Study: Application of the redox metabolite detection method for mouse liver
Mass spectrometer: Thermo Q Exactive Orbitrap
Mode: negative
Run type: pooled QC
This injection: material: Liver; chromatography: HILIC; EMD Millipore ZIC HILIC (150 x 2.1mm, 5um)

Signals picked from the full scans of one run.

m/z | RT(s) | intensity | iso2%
130.936 | 58 | 4.3e4 | -
112.989 | 59 | 3.6e5 | -
89.027 | 59 | 2.9e5 | -
282.263 | 59 | 2.3e5 | -
233.164 | 59 | 1.7e5 | -
133.092 | 59 | 1.5e5 | -
261.160 | 59 | 1.4e5 | -
264.171 | 59 | 1.3e5 | -
95.983 | 59 | 1.2e5 | -
135.950 | 59 | 1.1e5 | -
143.077 | 59 | 9.3e4 | -
284.279 | 59 | 8.7e4 | -
147.036 | 59 | 8.4e4 | -
128.040 | 59 | 7.9e4 | -
110.028 | 59 | 7.8e4 | -
118.045 | 59 | 7.1e4 | -
145.056 | 59 | 5.9e4 | -
272.894 | 59 | 5.5e4 | -
154.093 | 59 | 5.1e4 | -
141.098 | 59 | 4.8e4 | -
116.964 | 59 | 4.7e4 | -
309.188 | 59 | 4.6e4 | -
161.015 | 59 | 4.5e4 | -
166.029 | 59 | 3.9e4 | -
127.082 | 59 | 3.8e4 | -
137.041 | 59 | 3.8e4 | -
182.995 | 59 | 3.7e4 | -
239.151 | 59 | 3.6e4 | -
265.158 | 61 | 2.7e5 | -
165.046 | 61 | 1.8e5 | -
269.259 | 61 | 1.6e5 | -
155.114 | 61 | 7.2e4 | -
140.984 | 61 | 6.9e4 | -
235.130 | 61 | 6.3e4 | -
340.217 | 61 | 6.1e4 | -
135.051 | 61 | 6.0e4 | -
107.939 | 61 | 5.7e4 | -
87.011 | 61 | 5.7e4 | -
84.011 | 61 | 5.6e4 | -
224.093 | 61 | 5.4e4 | -
123.907 | 61 | 4.8e4 | -
150.008 | 61 | 3.8e4 | -
117.023 | 62 | 1.4e5 | -
105.023 | 62 | 6.3e4 | -
85.032 | 62 | 5.8e4 | -
235.175 | 63 | 8.9e4 | -
325.189 | 64 | 5.0e5 | -
253.221 | 64 | 4.6e5 | -
283.268 | 64 | 4.2e5 | -
311.173 | 64 | 4.2e5 | -
220.182 | 64 | 3.5e5 | -
241.221 | 64 | 3.3e5 | -
265.152 | 64 | 3.0e5 | -
339.205 | 64 | 2.8e5 | -
279.237 | 64 | 2.3e5 | -
233.158 | 64 | 1.7e5 | -
293.181 | 64 | 1.4e5 | -
269.252 | 64 | 1.4e5 | -
264.164 | 64 | 1.3e5 | -
237.128 | 64 | 1.3e5 | -
261.153 | 64 | 1.2e5 | -
297.157 | 64 | 1.1e5 | -
267.237 | 64 | 9.9e4 | -
249.153 | 64 | 8.1e4 | -
297.051 | 64 | 7.8e4 | -
88.007 | 64 | 5.3e4 | -
272.887 | 64 | 5.1e4 | -
250.148 | 64 | 5.1e4 | -
225.189 | 64 | 4.4e4 | -
223.032 | 64 | 4.3e4 | -
239.205 | 64 | 4.2e4 | -
298.918 | 64 | 4.1e4 | -
309.178 | 64 | 3.8e4 | -
166.058 | 65 | 1.9e5 | -
129.095 | 65 | 1.8e5 | -
76.972 | 65 | 1.8e5 | -
96.980 | 65 | 9.4e4 | -
331.005 | 65 | 8.4e4 | -
227.075 | 65 | 5.8e4 | -
75.011 | 65 | 5.6e4 | -
239.063 | 65 | 5.6e4 | -
353.213 | 67 | 3.7e4 | -
256.245 | 68 | 3.2e5 | -
249.158 | 68 | 8.8e4 | -
265.157 | 68 | 2.9e5 | -
89.027 | 68 | 2.5e5 | -
293.189 | 68 | 1.3e5 | -
95.984 | 68 | 1.2e5 | -
219.192 | 68 | 5.0e4 | -
253.226 | 70 | 4.1e5 | -
133.092 | 70 | 1.2e5 | -
267.241 | 70 | 8.3e4 | -
331.012 | 70 | 7.2e4 | -
131.038 | 70 | 5.3e4 | -
309.185 | 70 | 4.1e4 | -
163.116 | 70 | 3.8e4 | -
182.014 | 70 | 3.6e4 | -
241.225 | 71 | 3.1e5 | -
121.034 | 71 | 4.8e5 | -
115.080 | 71 | 3.9e5 | -
101.064 | 71 | 1.9e5 | -
165.045 | 71 | 1.8e5 | -
93.037 | 71 | 1.6e5 | -
115.044 | 71 | 1.2e5 | -
172.962 | 71 | 1.1e5 | -
73.032 | 71 | 9.7e4 | -
200.179 | 71 | 9.2e4 | -
135.949 | 71 | 8.8e4 | -
162.965 | 71 | 7.7e4 | -
128.039 | 71 | 6.4e4 | -
145.126 | 71 | 5.6e4 | -
187.101 | 71 | 4.5e4 | -
111.048 | 71 | 3.8e4 | -
182.993 | 71 | 3.7e4 | -
165.023 | 73 | 4.3e5 | -
89.026 | 73 | 2.9e5 | -
185.117 | 73 | 1.4e5 | -
188.944 | 73 | 1.2e5 | -
177.097 | 73 | 1.0e5 | -
135.033 | 73 | 1.0e5 | -
138.023 | 73 | 1.0e5 | -
144.115 | 73 | 9.5e4 | -
80.967 | 73 | 9.4e4 | -
140.981 | 73 | 9.1e4 | -
129.059 | 73 | 8.5e4 | -
96.963 | 73 | 8.2e4 | -
169.092 | 73 | 6.4e4 | -
198.960 | 73 | 5.5e4 | -
163.064 | 73 | 5.4e4 | -
320.903 | 73 | 5.0e4 | -
91.042 | 73 | 4.3e4 | -
136.043 | 73 | 4.2e4 | -
180.994 | 73 | 4.0e4 | -
90.973 | 73 | 3.8e4 | -
255.219 | 73 | 3.6e4 | -
115.078 | 74 | 4.2e5 | -
112.987 | 74 | 3.4e5 | -
76.971 | 74 | 2.1e5 | -
101.063 | 74 | 2.1e5 | -
184.966 | 74 | 1.7e5 | -
115.043 | 74 | 1.7e5 | -
87.046 | 74 | 1.3e5 | -
95.982 | 74 | 1.3e5 | -
133.089 | 74 | 1.2e5 | -
105.938 | 74 | 1.1e5 | -
114.939 | 74 | 1.1e5 | -
73.031 | 74 | 1.1e5 | -
250.151 | 74 | 6.3e4 | -
135.048 | 74 | 6.2e4 | -
185.123 | 74 | 4.8e4 | -
183.107 | 74 | 4.4e4 | -
127.042 | 74 | 3.6e4 | -
89.026 | 76 | 2.8e5 | -
100.987 | 76 | 2.1e5 | -
205.165 | 76 | 1.0e5 | -
85.032 | 76 | 6.5e4 | -
227.076 | 76 | 6.1e4 | -
127.079 | 76 | 3.9e4 | -
194.911 | 77 | 4.0e5 | -
166.058 | 77 | 2.0e5 | -
171.106 | 77 | 1.4e5 | -
272.889 | 77 | 7.8e4 | -
105.022 | 77 | 6.2e4 | -
171.071 | 77 | 6.0e4 | -
169.128 | 77 | 4.8e4 | -
194.087 | 77 | 4.8e4 | -
184.972 | 77 | 4.1e4 | -
283.261 | 77 | 4.1e4 | -
199.102 | 77 | 3.6e4 | -
241.222 | 78 | 3.2e5 | -
182.969 | 79 | 4.8e5 | -
121.033 | 79 | 4.7e5 | -
94.980 | 79 | 3.0e5 | -
91.026 | 79 | 1.9e5 | -
297.160 | 79 | 1.3e5 | -
227.214 | 79 | 1.2e5 | -
196.989 | 79 | 1.1e5 | -
325.204 | 79 | 7.6e4 | -
283.280 | 79 | 6.1e4 | -
311.187 | 79 | 5.9e4 | -
241.230 | 79 | 5.7e4 | -
204.919 | 79 | 5.4e4 | -
309.182 | 79 | 5.4e4 | -
115.080 | 80 | 3.9e5 | -
89.027 | 80 | 2.9e5 | -
100.989 | 80 | 2.3e5 | -
235.176 | 80 | 1.1e5 | -
213.192 | 80 | 9.1e4 | -
206.955 | 80 | 8.2e4 | -
367.368 | 80 | 3.6e4 | -
266.158 | 81 | 3.7e4 | -
166.060 | 82 | 2.0e5 | -
93.037 | 82 | 1.5e5 | -
96.963 | 82 | 1.4e5 | -
117.932 | 82 | 1.1e5 | -
129.060 | 82 | 9.3e4 | -
80.968 | 82 | 7.8e4 | -
172.148 | 82 | 7.0e4 | -
105.023 | 82 | 6.9e4 | -
118.944 | 82 | 5.0e4 | -
137.943 | 82 | 4.3e4 | -
99.047 | 82 | 3.6e4 | -
253.223 | 83 | 4.1e5 | 10
311.176 | 83 | 4.5e5 | -
283.271 | 83 | 4.5e5 | -
220.184 | 83 | 3.9e5 | -
194.912 | 83 | 3.5e5 | -
265.154 | 83 | 3.3e5 | -
241.225 | 83 | 3.2e5 | -
339.208 | 83 | 3.1e5 | 7
233.160 | 83 | 1.7e5 | -
269.255 | 83 | 1.7e5 | -
151.042 | 83 | 1.6e5 | -
115.044 | 83 | 1.5e5 | -
219.192 | 83 | 1.5e5 | -
261.156 | 83 | 1.4e5 | -
264.167 | 83 | 1.3e5 | -
237.130 | 83 | 1.3e5 | 12
117.023 | 83 | 1.3e5 | -
95.983 | 83 | 1.2e5 | -
228.937 | 83 | 1.2e5 | -
185.159 | 83 | 1.1e5 | -
144.116 | 83 | 9.8e4 | -
267.239 | 83 | 9.5e4 | -
94.988 | 83 | 7.9e4 | -
331.008 | 83 | 7.8e4 | -
459.338 | 83 | 7.2e4 | -
239.065 | 83 | 7.0e4 | -
297.054 | 83 | 7.0e4 | -
110.028 | 83 | 6.4e4 | -
235.127 | 83 | 6.1e4 | -
223.034 | 83 | 5.9e4 | -
220.152 | 83 | 5.0e4 | -
87.011 | 83 | 4.8e4 | -
161.012 | 83 | 4.7e4 | -
185.087 | 83 | 4.7e4 | -
224.089 | 83 | 4.6e4 | -
298.921 | 83 | 4.6e4 | -
155.074 | 83 | 4.3e4 | -
94.986 | 85 | 2.5e5 | -
279.240 | 85 | 2.4e5 | 10
249.155 | 85 | 8.5e4 | -
116.934 | 85 | 7.0e4 | -
281.270 | 85 | 5.1e4 | -
258.927 | 85 | 4.9e4 | -
225.191 | 85 | 4.6e4 | -
239.207 | 85 | 4.5e4 | -
305.220 | 85 | 4.1e4 | -
113.063 | 85 | 4.0e4 | -
233.197 | 85 | 3.7e4 | -
244.912 | 85 | 3.7e4 | -
173.085 | 85 | 3.6e4 | -
220.181 | 86 | 3.8e5 | -
261.152 | 86 | 1.4e5 | -
228.934 | 86 | 1.4e5 | -
250.147 | 86 | 7.5e4 | -
122.037 | 86 | 5.6e4 | -
98.027 | 86 | 5.3e4 | -
150.004 | 86 | 4.6e4 | -
244.908 | 86 | 4.5e4 | -
266.154 | 86 | 4.1e4 | -
234.160 | 86 | 4.1e4 | -
283.258 | 86 | 3.9e4 | -
294.907 | 86 | 3.7e4 | -
325.188 | 88 | 5.2e5 | -
311.172 | 88 | 4.6e5 | -
194.908 | 88 | 3.7e5 | -
100.986 | 88 | 2.1e5 | -
166.056 | 88 | 2.0e5 | -
264.163 | 88 | 1.4e5 | -
235.173 | 88 | 1.1e5 | -
117.930 | 88 | 1.1e5 | -
195.908 | 88 | 6.6e4 | -
224.085 | 88 | 5.7e4 | -
258.923 | 88 | 4.7e4 | -
320.899 | 88 | 4.4e4 | -
107.052 | 88 | 4.1e4 | -
220.939 | 88 | 3.9e4 | -
112.986 | 89 | 3.0e5 | -
89.025 | 89 | 2.8e5 | -
129.093 | 89 | 1.7e5 | -
172.960 | 89 | 1.0e5 | -
182.966 | 91 | 4.5e5 | -
184.963 | 91 | 1.5e5 | -
185.113 | 91 | 1.3e5 | -
133.088 | 91 | 1.2e5 | -
110.026 | 91 | 8.8e4 | -
143.073 | 91 | 8.5e4 | -
135.946 | 91 | 8.1e4 | -
204.915 | 91 | 5.9e4 | -
112.987 | 92 | 3.1e5 | -
105.937 | 92 | 1.4e5 | -
185.156 | 92 | 9.3e4 | -
298.917 | 92 | 4.6e4 | -
184.970 | 92 | 3.6e4 | -
149.099 | 94 | 4.9e4 | -
165.021 | 95 | 4.1e5 | -
114.938 | 95 | 1.9e5 | -
144.113 | 95 | 1.1e5 | -
205.162 | 95 | 9.9e4 | -
96.961 | 95 | 9.3e4 | -
213.188 | 95 | 8.4e4 | -
206.952 | 95 | 7.3e4 | -
185.084 | 95 | 5.6e4 | -
171.068 | 95 | 5.6e4 | -
170.031 | 95 | 5.0e4 | -
255.221 | 95 | 4.3e4 | -
117.058 | 95 | 3.7e4 | -
188.941 | 97 | 1.2e5 | -
138.022 | 97 | 8.5e4 | -
200.176 | 97 | 8.5e4 | -
122.969 | 97 | 8.1e4 | -
145.053 | 97 | 6.2e4 | -
194.084 | 97 | 4.3e4 | -
196.869 | 97 | 3.9e4 | -
179.991 | 98 | 7.7e4 | -
169.089 | 98 | 6.9e4 | -
116.961 | 98 | 5.0e4 | -
154.950 | 98 | 3.6e4 | -
128.037 | 100 | 7.5e4 | -
227.074 | 100 | 6.7e4 | -
88.005 | 100 | 4.9e4 | -
311.180 | 101 | 2.0e5 | -
227.210 | 101 | 1.4e5 | -
272.886 | 101 | 6.4e4 | -
137.038 | 101 | 5.0e4 | -
140.980 | 101 | 4.7e4 | -
168.084 | 103 | 1.3e5 | -
143.918 | 103 | 5.7e4 | -
865.512 | 104 | 4.5e5 | 27
121.030 | 104 | 4.2e5 | -
115.077 | 104 | 4.1e5 | -
819.526 | 104 | 4.0e5 | 25
112.987 | 104 | 3.4e5 | -
817.510 | 104 | 2.8e5 | -
459.297 | 104 | 2.8e5 | -
745.509 | 104 | 2.6e5 | -
114.937 | 104 | 2.3e5 | -
773.542 | 104 | 2.2e5 | 16
771.526 | 104 | 1.8e5 | -
117.021 | 104 | 1.4e5 | -
135.031 | 104 | 9.8e4 | -
147.032 | 104 | 9.5e4 | -
795.526 | 104 | 9.3e4 | -
461.252 | 104 | 8.6e4 | -
769.510 | 104 | 8.6e4 | -
793.510 | 104 | 8.5e4 | -
791.496 | 104 | 7.7e4 | -
841.512 | 104 | 7.4e4 | -
473.312 | 104 | 6.3e4 | -
574.455 | 104 | 5.5e4 | -
832.521 | 104 | 5.3e4 | -
736.526 | 104 | 5.0e4 | -
843.526 | 104 | 4.9e4 | -
196.868 | 104 | 4.8e4 | -
797.541 | 104 | 4.7e4 | -
180.991 | 104 | 3.9e4 | -
465.307 | 106 | 2.6e5 | -
834.536 | 106 | 5.5e5 | 20
89.025 | 106 | 3.1e5 | -
806.505 | 106 | 3.0e5 | -
883.543 | 106 | 2.5e5 | -
782.506 | 106 | 2.2e5 | 15
76.971 | 106 | 2.0e5 | -
833.525 | 106 | 1.7e5 | -
404.763 | 106 | 1.5e5 | -
416.764 | 106 | 1.3e5 | -
861.557 | 106 | 7.3e4 | -
111.010 | 106 | 6.1e4 | -
98.398 | 106 | 5.8e4 | -
220.149 | 106 | 5.0e4 | -
337.208 | 106 | 4.7e4 | -
98.396 | 106 | 4.7e4 | -
462.259 | 106 | 4.4e4 | -
371.070 | 106 | 3.9e4 | -
627.506 | 107 | 2.0e5 | 14
421.231 | 107 | 8.9e4 | -
402.748 | 107 | 5.0e4 | -
390.748 | 107 | 6.6e4 | -
498.933 | 107 | 4.5e4 | -
84.992 | 107 | 4.5e4 | -
309.177 | 109 | 1.4e5 | -
432.226 | 109 | 5.9e4 | -
337.315 | 109 | 3.6e4 | -
84.726 | 109 | 3.6e4 | -
165.042 | 110 | 2.9e5 | -
153.999 | 110 | 2.6e5 | -
255.225 | 110 | 2.3e5 | -
714.519 | 110 | 2.0e5 | -
255.250 | 110 | 1.5e5 | -
789.537 | 110 | 1.4e5 | -
760.506 | 110 | 1.1e5 | -
177.094 | 110 | 1.1e5 | -
138.021 | 110 | 9.3e4 | -
555.280 | 110 | 8.3e4 | -
353.204 | 110 | 8.2e4 | -
509.294 | 110 | 6.2e4 | -
721.491 | 110 | 5.7e4 | -
96.287 | 110 | 5.6e4 | -
93.620 | 110 | 5.4e4 | -
